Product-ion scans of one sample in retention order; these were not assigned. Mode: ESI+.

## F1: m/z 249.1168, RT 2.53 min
145.0145 : 46; 145.0577 : 69; 159.0518 : 58; 187.0775 : 60;
205.0854 : 55; 213.1165 : 74; 224.0392 : 48; 228.1119 : 80;
231.1181 : 57; 249.1129 : 1000

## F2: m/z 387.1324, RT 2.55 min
122.0583 : 112; 213.0402 : 158; 221.0844 : 109; 231.0523 : 869;
249.0637 : 740; 311.0173 : 125; 319.0931 : 115; 327.2047 : 118;
385.2293 : 128; 387.1322 : 1000

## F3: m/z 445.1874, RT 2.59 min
123.0426 : 192; 233.0727 : 167; 247.1302 : 192; 275.1250 : 214;
285.0717 : 161; 293.1378 : 1000; 294.1437 : 319; 303.0831 : 379;
305.1340 : 189; 445.1831 : 287

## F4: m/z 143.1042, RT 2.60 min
83.0816 : 456; 97.0790 : 100; 97.0984 : 297; 107.0793 : 136;
108.0854 : 61; 117.0381 : 111; 125.0704 : 75; 125.0913 : 1000;
126.0977 : 72; 143.1039 : 372

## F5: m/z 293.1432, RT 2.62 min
105.0293 : 35; 143.1061 : 68; 144.0654 : 33; 167.0474 : 36;
192.1540 : 32; 223.0782 : 70; 251.0810 : 50; 271.1330 : 62;
291.1257 : 34; 293.1422 : 1000

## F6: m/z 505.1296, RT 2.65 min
181.0482 : 73; 204.0640 : 71; 213.9867 : 63; 265.1300 : 84;
267.1606 : 168; 291.1243 : 67; 337.1026 : 78; 343.1068 : 67;
503.2141 : 65; 505.1328 : 1000

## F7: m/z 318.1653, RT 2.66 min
84.0743 : 54; 86.0316 : 57; 149.0558 : 181; 150.0604 : 50;
151.0649 : 51; 177.0530 : 104; 208.0322 : 53; 239.0769 : 51;
316.1538 : 98; 318.1647 : 1000

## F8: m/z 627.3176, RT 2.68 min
267.1272 : 98; 311.1461 : 83; 331.0654 : 59; 337.1007 : 65;
365.1391 : 168; 623.0269 : 83; 624.0313 : 657; 625.0338 : 89;
625.2956 : 94; 627.3190 : 1000

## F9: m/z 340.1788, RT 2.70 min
89.0549 : 27; 124.0785 : 24; 163.0725 : 84; 173.0744 : 21;
227.1696 : 28; 283.1500 : 24; 338.1070 : 347; 338.1786 : 27;
338.6694 : 22; 340.1785 : 1000

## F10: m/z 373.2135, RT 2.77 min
89.0556 : 1000; 133.0817 : 363; 144.0739 : 686; 149.0570 : 193;
166.0872 : 898; 188.1007 : 698; 210.1123 : 197; 254.1485 : 160;
338.9982 : 122; 373.2148 : 227

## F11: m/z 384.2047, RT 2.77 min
89.0568 : 21; 166.0883 : 22; 210.1082 : 19; 279.0735 : 24;
279.1147 : 18; 321.7760 : 19; 359.6797 : 18; 381.6915 : 51;
382.1985 : 54; 384.2051 : 1000

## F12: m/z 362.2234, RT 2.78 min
80.0502 : 278; 87.0377 : 160; 89.0564 : 476; 102.0636 : 293;
133.0842 : 1000; 155.0958 : 320; 163.0744 : 145; 177.1118 : 175;
284.6843 : 121; 317.0951 : 127

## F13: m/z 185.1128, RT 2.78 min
97.0627 : 58; 117.9823 : 61; 142.9491 : 54; 154.0331 : 70;
159.0668 : 61; 163.1136 : 61; 167.1029 : 75; 173.0900 : 58;
181.9584 : 75; 185.1138 : 1000

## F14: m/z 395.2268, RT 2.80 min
89.0563 : 808; 133.0826 : 730; 144.0751 : 1000; 166.0894 : 899;
177.1083 : 468; 188.1024 : 530; 210.1149 : 284; 211.0911 : 649;
232.1270 : 242; 393.1881 : 351

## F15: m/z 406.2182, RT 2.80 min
89.0560 : 43; 133.0826 : 25; 166.0891 : 28; 177.1091 : 20;
188.1017 : 20; 216.1169 : 16; 263.0787 : 24; 403.7081 : 47;
404.2062 : 26; 406.2177 : 1000

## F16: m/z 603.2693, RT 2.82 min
209.0457 : 10; 227.0580 : 59; 245.0685 : 116; 246.0738 : 16;
263.0796 : 109; 264.0814 : 20; 415.1652 : 1000; 416.1682 : 220;
417.1682 : 38; 433.1742 : 29

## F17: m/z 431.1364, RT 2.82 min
243.0314 : 103; 261.0424 : 664; 279.0522 : 194; 412.1209 : 141;
413.1262 : 219; 428.2299 : 994; 428.7325 : 1000; 429.1539 : 297;
429.2324 : 287; 431.1395 : 654

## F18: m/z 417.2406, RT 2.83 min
89.0567 : 386; 133.0824 : 525; 144.0732 : 565; 166.0894 : 637;
188.1030 : 384; 210.1176 : 183; 245.0703 : 463; 263.0787 : 595;
401.1569 : 158; 415.1627 : 1000

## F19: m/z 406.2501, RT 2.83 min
89.0551 : 662; 102.0670 : 135; 115.0707 : 192; 124.0755 : 318;
133.0831 : 1000; 146.0927 : 504; 155.0975 : 625; 177.1128 : 825;
388.1776 : 129; 404.2242 : 135

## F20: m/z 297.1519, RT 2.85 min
133.0613 : 558; 149.0569 : 337; 211.0733 : 613; 225.0934 : 348;
237.0905 : 425; 277.1534 : 1000; 278.1579 : 608; 279.1450 : 497;
295.1683 : 906; 295.1988 : 298

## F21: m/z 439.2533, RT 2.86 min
89.0529 : 1000; 133.0829 : 679; 144.0731 : 660; 166.0887 : 947;
177.1103 : 503; 188.1015 : 474; 210.1175 : 378; 232.1260 : 264;
437.1835 : 237; 437.2427 : 285

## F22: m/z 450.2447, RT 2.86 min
89.0539 : 22; 133.0821 : 16; 144.0741 : 20; 210.1139 : 19;
439.2523 : 19; 447.2387 : 43; 447.7396 : 72; 448.2325 : 30;
448.7362 : 17; 450.2447 : 1000

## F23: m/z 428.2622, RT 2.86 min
80.0487 : 416; 89.0534 : 799; 102.0649 : 607; 133.0819 : 1000;
155.0973 : 231; 168.1047 : 132; 177.1112 : 875; 221.1359 : 165;
243.1440 : 122; 395.2076 : 185

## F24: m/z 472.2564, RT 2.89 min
80.0479 : 65; 89.0551 : 266; 102.0648 : 66; 133.0815 : 439;
177.1124 : 257; 199.1283 : 100; 221.1389 : 88; 469.2711 : 59;
470.2546 : 97; 472.2583 : 1000

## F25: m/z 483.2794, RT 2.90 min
89.0550 : 1000; 133.0832 : 942; 144.0739 : 654; 166.0889 : 524;
177.1114 : 646; 188.1013 : 830; 210.1158 : 534; 232.1291 : 258;
481.2373 : 282; 483.2831 : 316

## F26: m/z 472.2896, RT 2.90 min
80.0488 : 174; 89.0540 : 567; 102.0637 : 150; 124.0771 : 303;
133.0838 : 1000; 146.0898 : 172; 155.0980 : 275; 177.1111 : 586;
199.1274 : 257; 221.1403 : 169

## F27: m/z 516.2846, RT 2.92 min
89.0558 : 23; 133.0830 : 33; 144.0731 : 20; 232.1269 : 25;
513.2742 : 62; 513.7759 : 53; 513.8105 : 20; 514.2775 : 40;
514.7780 : 25; 516.2833 : 1000

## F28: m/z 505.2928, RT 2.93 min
89.0540 : 292; 133.0841 : 323; 144.0733 : 315; 166.0878 : 349;
177.1070 : 262; 188.1025 : 285; 267.0539 : 490; 285.0632 : 311;
295.0491 : 1000; 313.0573 : 887

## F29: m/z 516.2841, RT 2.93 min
89.0548 : 76; 133.0838 : 100; 233.0768 : 88; 283.0321 : 43;
302.9861 : 54; 307.1440 : 64; 513.2659 : 49; 513.7598 : 48;
514.2667 : 36; 516.2832 : 1000

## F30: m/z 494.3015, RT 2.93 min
89.0545 : 294; 133.0825 : 467; 155.0961 : 280; 177.1088 : 262;
267.0516 : 602; 285.0640 : 907; 301.0949 : 1000; 303.0301 : 962;
319.1121 : 285; 459.1338 : 693

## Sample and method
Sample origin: Homo sapiens
Acquired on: maXis
Material: skin
Clinical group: healthy
Project: DrugMetabolism
Accession: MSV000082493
